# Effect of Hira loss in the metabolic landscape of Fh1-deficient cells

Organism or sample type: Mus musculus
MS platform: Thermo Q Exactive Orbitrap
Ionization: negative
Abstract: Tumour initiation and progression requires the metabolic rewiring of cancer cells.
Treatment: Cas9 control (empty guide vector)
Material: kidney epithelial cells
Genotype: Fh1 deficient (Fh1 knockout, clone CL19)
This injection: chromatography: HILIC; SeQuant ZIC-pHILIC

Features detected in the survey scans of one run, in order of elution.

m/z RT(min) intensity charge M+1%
88.004 9.12 7.4e4 - -
89.044 9.14 4.3e5 - -
202.084 9.14 4.3e5 - -
245.115 9.14 4.2e5 - -
112.052 9.14 2.6e5 - -
122.033 9.14 1.0e5 - -
262.145 9.14 9.0e4 - -
178.072 9.14 8.7e4 - -
198.078 9.14 8.3e4 - -
252.136 9.14 7.7e4 - -
208.098 9.14 7.3e4 - -
146.046 9.16 3.5e5 - -
349.163 9.16 3.2e5 1 11
316.118 9.16 2.9e5 - -
72.009 9.16 1.4e5 - -
167.012 9.16 1.1e5 - -
345.144 9.16 1.0e5 - -
152.044 9.16 1.0e5 - -
85.004 9.16 9.5e4 - -
261.114 9.16 8.9e4 - -
188.057 9.16 8.6e4 - -
598.254 9.16 8.4e4 - -
217.120 9.16 7.5e4 - -
241.072 9.18 3.4e5 - -
181.028 9.18 3.2e5 - -
125.900 9.18 2.4e5 - -
303.097 9.18 1.8e5 - -
225.077 9.18 1.8e5 - -
279.078 9.18 1.5e5 - -
230.020 9.20 9.6e5 - -
513.200 9.20 7.7e5 1 18
575.201 9.20 5.5e5 1 21
282.093 9.20 4.4e5 - -
152.996 9.20 4.3e5 - -
213.017 9.20 3.8e5 - -
79.525 9.20 3.5e5 - -
78.958 9.20 2.9e5 - -
125.001 9.20 2.3e5 - -
156.991 9.20 1.3e5 - -
281.096 9.20 1.3e5 - -
